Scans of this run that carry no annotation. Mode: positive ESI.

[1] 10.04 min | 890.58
++++ (50-100%): 504.2485, 505.2525, 532.2432, 533.2463, 550.2529, 551.2576, 561.2411, 593.2673, 610.2737, 611.2775. +++ (15-50%): 476.2147, 477.2188, 503.2437, 516.2476, 517.2510, 522.2637, 523.2666, 531.2399, 549.2481, 552.2625, 560.2375, 592.2639.

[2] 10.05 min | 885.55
++++ (50-100%): 547.2349. +++ (15-50%): 475.2090, 501.2312, 503.2472, 548.2398, 549.2513, 579.2635, 607.2560, 608.2631. ++ (4-15%): 69.0706, 477.2265, 502.2437, 519.2419, 520.2512, 521.2631, 531.2422, 533.2170, 534.2267, 535.2284, 546.2274, 575.2289, 606.2481.

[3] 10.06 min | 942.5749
++++ (50-100%): 459.2185, 519.2428, 531.2406, 533.2583, 591.2608, 592.2693, 608.2639. +++ (15-50%): 460.2248, 475.2113, 492.2557, 503.2508, 505.2236, 520.2487, 532.2470, 535.2333, 547.2350, 549.2531, 560.2478, 575.2297, 579.2208, 593.2737, 607.2567.

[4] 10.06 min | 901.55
++++ (50-100%): 519.2451, 535.2371, 563.2301, 581.2397, 595.2565, 623.2512. +++ (15-50%): 491.1963, 501.2332, 503.2005, 517.2270, 521.2178, 529.2256, 536.2447, 545.2198, 547.2384, 549.2116, 564.2353, 565.2469, 567.2228, 591.2617, 596.2588, 624.2539.

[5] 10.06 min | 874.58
++++ (50-100%): 534.2585, 535.2618, 594.2786, 595.2825. +++ (15-50%): 461.2269, 533.2550, 536.2648, 593.2740, 596.2850. ++ (4-15%): 459.2183, 460.2222, 462.2336, 520.2426, 521.2464, 592.2676.

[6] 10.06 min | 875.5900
++++ (50-100%): 534.2585, 535.2618, 536.2646, 594.2780, 595.2819, 596.2853. +++ (15-50%): 593.2733. ++ (4-15%): 460.2225, 461.2260, 462.2321, 463.2374, 520.2429, 521.2468, 522.2501, 533.2550, 537.2682, 597.2894.

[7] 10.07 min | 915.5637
++++ (50-100%): 531.2400, 591.2608. +++ (15-50%): 532.2440, 549.2506, 577.2452, 592.2662, 609.2707. ++ (4-15%): 69.0706, 459.2161, 475.2085, 487.2521, 503.2468, 519.2333, 533.2562, 535.2338, 550.2544, 563.2695, 578.2484, 593.2756, 608.2643, 610.2753, 637.2664.

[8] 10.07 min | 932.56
++++ (50-100%): 537.2518, 547.2355, 548.2385, 565.2459, 581.2413. +++ (15-50%): 253.1335, 503.2476, 519.2457, 520.2351, 538.2562, 549.2313, 566.2480, 575.2317, 582.2435, 593.2399, 594.2429, 597.2710, 598.2758, 607.2554, 608.2618, 625.2648, 626.2708.

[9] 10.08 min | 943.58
++++ (50-100%): 459.2177, 460.2244, 519.2415, 531.2421, 532.2439, 533.2584, 592.2681, 593.2715, 608.2622. +++ (15-50%): 461.2325, 475.2119, 492.2549, 520.2484, 534.2640, 535.2332, 547.2365, 548.2363, 549.2517, 579.2209, 591.2626, 607.2534, 609.2665.

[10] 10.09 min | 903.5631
++++ (50-100%): 519.2418, 531.2405, 537.2534, 565.2454, 592.2696, 597.2720, 625.2656. +++ (15-50%): 267.1494, 459.2199, 460.2250, 488.1799, 520.2430, 532.2469, 533.2581, 547.2345, 566.2490, 580.2464, 581.2423, 582.2469, 591.2623, 593.2410, 598.2744.

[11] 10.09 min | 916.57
++++ (50-100%): 531.2398, 532.2438, 591.2607. +++ (15-50%): 533.2528, 549.2500, 550.2540, 577.2452, 578.2482, 592.2654, 609.2703, 610.2751. ++ (4-15%): 459.2155, 460.2215, 487.2536, 503.2476, 504.2505, 515.2453, 519.2423, 535.2349, 593.2714, 608.2636, 637.2665.

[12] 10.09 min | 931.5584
++++ (50-100%): 537.2521, 547.2350, 565.2451, 581.2404, 597.2722. +++ (15-50%): 253.1339, 267.1498, 491.2018, 501.2296, 503.2485, 519.2418, 520.2397, 531.2408, 538.2538, 548.2374, 549.2232, 566.2482, 575.2288, 582.2458, 593.2393, 607.2570, 625.2662.

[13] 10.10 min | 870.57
++++ (50-100%): 533.2557, 593.2767. +++ (15-50%): 459.2182, 592.2689. ++ (4-15%): 460.2247, 461.2321, 492.2523, 519.2394, 531.2401, 532.2461, 591.2604.

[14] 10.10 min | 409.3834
++++ (50-100%): 81.0704, 95.0861, 109.1015, 137.1327. +++ (15-50%): 69.0705, 93.0705, 107.0861, 111.1174, 121.1016, 123.1170, 135.1172, 147.1172, 149.1329, 161.1329, 163.1485, 175.1482, 257.2273, 271.2418. ++ (4-15%): 133.1018, 177.1642, 189.1641, 201.1644.

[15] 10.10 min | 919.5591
++++ (50-100%): 547.2348, 549.2512, 607.2564, 608.2639. +++ (15-50%): 475.2124, 519.2352, 535.2354, 548.2421, 550.2580, 565.2462, 575.2280, 579.2640, 581.2394, 593.2393, 609.2682. ++ (4-15%): 267.1489, 476.2185, 477.2318, 536.2405, 553.2485, 580.2698, 641.2639.

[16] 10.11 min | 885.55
++++ (50-100%): 503.2468, 547.2347. +++ (15-50%): 475.2089, 501.2320, 548.2403, 549.2510, 579.2639, 607.2558, 608.2632. ++ (4-15%): 477.2257, 502.2440, 519.2448, 520.2507, 521.2626, 529.2244, 531.2435, 533.2155, 534.2252, 535.2307, 546.2280, 575.2300, 606.2501.

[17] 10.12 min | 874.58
++++ (50-100%): 534.2587, 535.2618, 594.2786, 595.2825. +++ (15-50%): 533.2550, 536.2645, 593.2740, 596.2850. ++ (4-15%): 459.2174, 460.2219, 461.2267, 462.2333, 493.2553, 520.2421, 521.2457, 592.2681.

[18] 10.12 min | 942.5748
++++ (50-100%): 459.2183, 519.2430, 531.2406, 533.2596, 579.2227, 591.2626, 592.2692, 608.2642. +++ (15-50%): 460.2248, 475.2116, 492.2557, 505.2227, 520.2503, 532.2480, 534.2629, 535.2350, 547.2354, 549.2524, 565.2464, 575.2302, 593.2701, 607.2573.

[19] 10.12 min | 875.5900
++++ (50-100%): 534.2584, 535.2617, 536.2643, 594.2779, 595.2818, 596.2851. +++ (15-50%): 593.2733. ++ (4-15%): 460.2220, 461.2262, 462.2317, 463.2370, 521.2462, 533.2551, 537.2676, 597.2888.

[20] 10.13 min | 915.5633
++++ (50-100%): 531.2400, 549.2505, 577.2448, 591.2608. +++ (15-50%): 503.2469, 532.2443, 592.2660, 608.2632, 609.2714, 637.2657. ++ (4-15%): 459.2175, 475.2094, 476.2164, 519.2364, 533.2578, 535.2347, 548.2412, 550.2527, 559.2333, 578.2470, 593.2784, 610.2759.

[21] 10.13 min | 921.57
++++ (50-100%): 548.2388, 549.2495, 550.2550, 608.2603, 609.2660. +++ (15-50%): 475.2124, 476.2169, 477.2244, 520.2492, 535.2358, 536.2390, 537.2413, 547.2361, 551.2582, 564.2338, 566.2491, 580.2704, 581.2509, 582.2455, 594.2451, 607.2546, 610.2686.

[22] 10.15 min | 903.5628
++++ (50-100%): 519.2420, 531.2416, 537.2536, 565.2455, 592.2687, 597.2714, 625.2669. +++ (15-50%): 267.1495, 459.2199, 460.2280, 488.1813, 520.2437, 533.2589, 547.2334, 566.2493, 567.2258, 580.2466, 581.2408, 582.2469, 591.2643, 593.2413, 598.2726.

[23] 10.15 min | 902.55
++++ (50-100%): 519.2432, 531.2418, 537.2551, 565.2453, 591.2636, 592.2704, 593.2396, 597.2717, 625.2660. +++ (15-50%): 267.1493, 459.2184, 533.2603, 547.2350, 563.2299, 564.2344, 567.2218, 580.2444, 581.2402, 582.2473, 595.2574, 596.2632, 623.2506.

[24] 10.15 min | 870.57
++++ (50-100%): 533.2557, 593.2767. +++ (15-50%): 459.2183, 592.2689. ++ (4-15%): 460.2245, 492.2530, 519.2395, 531.2403, 532.2461.

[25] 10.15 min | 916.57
++++ (50-100%): 531.2401, 532.2436, 549.2505, 577.2455, 591.2606, 609.2708. +++ (15-50%): 459.2178, 503.2477, 533.2542, 550.2540, 578.2490, 592.2654, 608.2638, 610.2744, 637.2663. ++ (4-15%): 475.2099, 476.2170, 504.2497, 535.2352, 548.2402, 593.2752, 638.2704.

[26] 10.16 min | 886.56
++++ (50-100%): 503.2465, 531.2401, 549.2505, 591.2614, 609.2713. +++ (15-50%): 475.2117, 477.2272, 515.2466, 521.2619, 535.2326, 547.2347, 548.2408, 550.2571, 559.2349, 607.2554, 608.2626. ++ (4-15%): 476.2150, 485.2346, 502.2383, 536.2413, 563.2668, 577.2459.

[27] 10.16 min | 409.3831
++++ (50-100%): 81.0705, 95.0860, 109.1016, 137.1327. +++ (15-50%): 69.0706, 107.0860, 111.1173, 121.1015, 123.1171, 133.1012, 135.1171, 147.1171, 149.1327, 161.1328, 163.1483, 175.1485, 177.1640, 271.2424. ++ (4-15%): 93.0705, 119.0860, 189.1640, 257.2271.

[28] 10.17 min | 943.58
++++ (50-100%): 459.2194, 460.2241, 519.2441, 520.2463, 531.2411, 532.2458, 533.2579, 592.2692, 593.2721, 608.2635. +++ (15-50%): 475.2123, 476.2171, 534.2621, 535.2332, 547.2356, 548.2377, 549.2497, 579.2221, 580.2260, 591.2621, 607.2531, 609.2678.

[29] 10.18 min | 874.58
++++ (50-100%): 534.2584, 535.2616, 594.2786, 595.2823. +++ (15-50%): 533.2554, 536.2648, 593.2740, 596.2852. ++ (4-15%): 459.2179, 460.2220, 461.2267, 462.2334, 520.2420, 521.2448, 592.2681.

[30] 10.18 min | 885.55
++++ (50-100%): 547.2350. +++ (15-50%): 475.2089, 503.2492, 535.2325, 548.2401, 549.2509, 607.2562, 608.2635. ++ (4-15%): 69.0706, 476.2135, 477.2272, 501.2320, 519.2441, 520.2509, 531.2435, 533.2176, 534.2247, 546.2278, 575.2297, 579.2650, 593.2401, 606.2491.

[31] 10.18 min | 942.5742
++++ (50-100%): 459.2182, 519.2435, 531.2411, 533.2584, 579.2227, 592.2689, 608.2630. +++ (15-50%): 460.2256, 475.2126, 492.2552, 505.2233, 520.2470, 532.2473, 535.2350, 547.2360, 548.2352, 549.2514, 575.2285, 591.2616, 593.2715, 607.2552, 609.2708.

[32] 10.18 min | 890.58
++++ (50-100%): 504.2478, 505.2525, 532.2426, 533.2470, 550.2528, 551.2575, 593.2675, 610.2739, 611.2769. +++ (15-50%): 476.2157, 477.2194, 503.2442, 516.2490, 522.2626, 523.2654, 531.2407, 534.2518, 549.2486, 552.2613, 560.2374, 561.2403, 592.2635.

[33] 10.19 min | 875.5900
++++ (50-100%): 534.2582, 535.2615, 536.2643, 594.2778, 595.2816, 596.2849. +++ (15-50%): 593.2734. ++ (4-15%): 460.2215, 461.2260, 462.2307, 463.2372, 521.2466, 522.2498, 533.2549, 537.2670, 597.2894.

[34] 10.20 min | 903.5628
++++ (50-100%): 459.2189, 519.2420, 531.2401, 533.2583, 537.2534, 565.2455, 591.2612, 592.2685, 593.2410, 597.2718, 625.2662. +++ (15-50%): 460.2239, 503.2515, 520.2476, 532.2465, 538.2629, 547.2346, 566.2486, 567.2240, 580.2422, 581.2408, 582.2486.

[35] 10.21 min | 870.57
++++ (50-100%): 533.2556, 593.2766. +++ (15-50%): 459.2182, 592.2688. ++ (4-15%): 460.2249, 519.2393, 531.2402, 532.2458.

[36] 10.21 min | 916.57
++++ (50-100%): 531.2401, 549.2504, 577.2453, 609.2706. +++ (15-50%): 532.2435, 535.2347, 550.2538, 578.2481, 591.2614, 592.2654, 608.2632, 610.2745, 637.2662, 638.2688. ++ (4-15%): 475.2102, 476.2167, 503.2481, 533.2532, 536.2380, 548.2419, 559.2342, 593.2726.

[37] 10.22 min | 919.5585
++++ (50-100%): 547.2366, 549.2515, 607.2563, 608.2633. +++ (15-50%): 475.2134, 476.2202, 519.2447, 535.2353, 536.2376, 548.2410, 550.2582, 565.2474, 575.2275, 579.2643, 581.2393, 593.2431, 609.2665, 623.2504. ++ (4-15%): 69.0705, 477.2269, 520.2447, 580.2573.

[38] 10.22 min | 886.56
++++ (50-100%): 503.2464, 531.2400, 549.2505, 591.2611, 609.2710. +++ (15-50%): 475.2111, 515.2458, 521.2601, 535.2332, 547.2346, 548.2404, 550.2576, 559.2344, 607.2557, 608.2627. ++ (4-15%): 476.2154, 477.2258, 485.2335, 502.2390, 536.2422, 563.2666, 577.2458.

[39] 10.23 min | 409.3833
++++ (50-100%): 95.0860, 109.1016, 123.1171, 137.1326. +++ (15-50%): 69.0706, 81.0705, 107.0859, 121.1015, 133.1015, 135.1171, 147.1169, 149.1328, 161.1327, 163.1484, 203.1800. ++ (4-15%): 93.0703, 111.1172, 175.1485, 177.1639, 205.1948, 231.2113, 271.2421.

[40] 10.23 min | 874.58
++++ (50-100%): 534.2582, 535.2614, 594.2781, 595.2821. +++ (15-50%): 533.2550, 536.2642, 593.2737, 596.2851. ++ (4-15%): 459.2177, 460.2217, 461.2257, 462.2328, 520.2424, 521.2455, 592.2679.

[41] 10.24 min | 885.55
++++ (50-100%): 547.2343. +++ (15-50%): 503.2483, 548.2391, 549.2506, 607.2555, 608.2620. ++ (4-15%): 69.0705, 475.2086, 501.2323, 502.2321, 519.2436, 521.2617, 529.2253, 530.2311, 531.2418, 533.2141, 534.2216, 535.2304, 546.2278, 575.2294, 579.2642, 606.2482.

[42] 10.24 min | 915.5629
++++ (50-100%): 531.2392, 549.2497, 577.2443, 609.2700. +++ (15-50%): 548.2409, 550.2529, 578.2473, 591.2592, 608.2626, 610.2739, 637.2653. ++ (4-15%): 459.2159, 475.2101, 476.2181, 503.2481, 515.2464, 521.2624, 532.2438, 535.2333, 559.2341, 592.2659, 638.2698.

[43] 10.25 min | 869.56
++++ (50-100%): 459.2187, 519.2400, 531.2405, 533.2560, 591.2613, 592.2690. +++ (15-50%): 460.2261, 492.2533, 532.2473. ++ (4-15%): 461.2336, 485.2358, 491.2458, 503.2456, 505.2220, 515.2449, 516.2548, 517.2213, 520.2477, 559.2355, 560.2424, 577.2462, 593.2767.

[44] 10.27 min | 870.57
++++ (50-100%): 533.2555, 593.2765. +++ (15-50%): 459.2180, 592.2687. ++ (4-15%): 460.2250, 492.2527, 519.2393, 531.2400, 532.2463.

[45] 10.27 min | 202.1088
++++ (50-100%): 161.0822. +++ (15-50%): 120.0560. ++ (4-15%): 79.0295, 134.0713, 179.0926, 202.1090.

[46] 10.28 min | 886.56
++++ (50-100%): 503.2458, 531.2397, 549.2504, 609.2710. +++ (15-50%): 475.2099, 515.2460, 521.2607, 536.2420, 547.2343, 548.2401, 550.2575, 559.2345, 591.2611, 608.2618. ++ (4-15%): 477.2234, 485.2347, 502.2380, 533.2618, 535.2324, 563.2675, 577.2458, 607.2556.

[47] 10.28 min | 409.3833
++++ (50-100%): 81.0704, 95.0860, 109.1015, 137.1325. +++ (15-50%): 69.0705, 107.0858, 121.1013, 123.1170, 135.1169, 147.1167, 149.1325, 163.1480, 231.2107. ++ (4-15%): 111.1171, 119.0860, 133.1013, 161.1325, 175.1480, 177.1637, 203.1793, 257.2265, 271.2417.

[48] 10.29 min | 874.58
++++ (50-100%): 534.2596, 535.2627, 594.2796, 595.2834. +++ (15-50%): 533.2562, 536.2656, 593.2750, 596.2862. ++ (4-15%): 459.2188, 460.2228, 461.2280, 462.2349, 520.2445, 521.2476, 592.2706.

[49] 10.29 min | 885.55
++++ (50-100%): 547.2358. +++ (15-50%): 503.2492, 548.2400, 549.2521, 607.2568, 608.2632. ++ (4-15%): 69.0707, 83.0863, 475.2061, 487.2133, 501.2325, 502.2442, 519.2441, 520.2536, 529.2260, 531.2411, 534.2258, 535.2296, 546.2285, 575.2298, 579.2634, 606.2495.

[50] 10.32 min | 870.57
++++ (50-100%): 533.2546, 593.2755. +++ (15-50%): 459.2174, 592.2678. ++ (4-15%): 460.2240, 492.2520, 519.2385, 531.2394, 532.2457.

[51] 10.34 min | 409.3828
++++ (50-100%): 81.0704, 95.0860, 109.1015, 137.1325. +++ (15-50%): 69.0705, 107.0858, 121.1013, 123.1170, 135.1169, 147.1168, 149.1324, 161.1323, 163.1481, 231.2109, 271.2419. ++ (4-15%): 83.0859, 111.1171, 119.0857, 133.1014, 175.1481, 177.1636, 257.2264.

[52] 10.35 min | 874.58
++++ (50-100%): 534.2581, 535.2612, 594.2780, 595.2817. +++ (15-50%): 533.2545, 536.2643, 593.2731, 596.2848. ++ (4-15%): 459.2185, 460.2219, 461.2264, 462.2326, 520.2424, 521.2452, 592.2681.

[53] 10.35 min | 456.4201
++++ (50-100%): 456.4214. +++ (15-50%): 81.0704. ++ (4-15%): 60.0451, 93.0704, 95.0860, 109.1014. + (0-4%): 57.0707, 67.0549, 69.0705, 70.0657, 71.0860, 85.1018, 105.0707, 107.0860, 121.1015, 133.1016, 147.1173, 149.1328, 159.1170, 161.1328, 175.1483, 397.3839.

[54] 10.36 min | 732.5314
++++ (50-100%): 165.0910. +++ (15-50%): 203.1066. ++ (4-15%): 64.0119, 151.0751, 164.0833, 166.0945, 177.0914, 185.0963, 204.1127, 205.1223, 217.1226, 225.1270, 227.1071, 428.3646, 429.3682.

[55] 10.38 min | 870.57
++++ (50-100%): 533.2545, 593.2754. +++ (15-50%): 459.2172, 592.2676. ++ (4-15%): 460.2242, 519.2383, 531.2391, 532.2452.

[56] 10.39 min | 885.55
++++ (50-100%): 547.2344. +++ (15-50%): 503.2455, 548.2380, 549.2491, 607.2539, 608.2607. ++ (4-15%): 69.0704, 475.2047, 501.2301, 502.2301, 504.2472, 519.2403, 520.2454, 529.2180, 530.2283, 531.2326, 534.2221, 535.2330, 546.2261, 575.2302, 579.2621, 606.2462.

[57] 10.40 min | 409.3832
++++ (50-100%): 81.0704, 95.0859, 109.1014, 137.1325. +++ (15-50%): 69.0705, 107.0859, 121.1014, 123.1170, 135.1169, 147.1170, 149.1325, 163.1478, 177.1636, 191.1794, 231.2103, 271.2417. ++ (4-15%): 83.0861, 119.0859, 133.1015, 161.1320, 175.1487, 203.1792.

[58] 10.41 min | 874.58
++++ (50-100%): 534.2578, 535.2612, 594.2775, 595.2813. +++ (15-50%): 533.2545, 536.2640, 593.2732, 596.2841. ++ (4-15%): 459.2170, 460.2214, 461.2259, 462.2345, 520.2439, 521.2446, 592.2704.

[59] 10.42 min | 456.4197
++++ (50-100%): 456.4230. +++ (15-50%): 81.0703. ++ (4-15%): 60.0451, 93.0703, 95.0861. + (0-4%): 57.0706, 67.0548, 69.0704, 70.0657, 71.0859, 107.0858, 109.1014, 119.0858, 121.1012, 133.1014, 135.1168, 147.1159, 149.1319, 161.1325, 175.1478, 397.3820, 438.4111.

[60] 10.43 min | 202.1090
++++ (50-100%): 161.0823. +++ (15-50%): 120.0560. ++ (4-15%): 79.0297, 93.0455, 162.0868, 179.0928, 202.1090.

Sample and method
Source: Euphorbiaceae
Instrument: Q-Exactive Plus
Study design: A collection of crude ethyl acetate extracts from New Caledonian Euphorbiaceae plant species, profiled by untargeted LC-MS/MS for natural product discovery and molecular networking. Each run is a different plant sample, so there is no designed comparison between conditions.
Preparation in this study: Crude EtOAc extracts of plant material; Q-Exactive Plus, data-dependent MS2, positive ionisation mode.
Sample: method: Q-Exactive Plus, ddMS2, positive mode; extract: ethyl acetate; material: plant crude extract; setting: New Caledonia
Title: New Caledonian Euphorbiaceae part1
MassIVE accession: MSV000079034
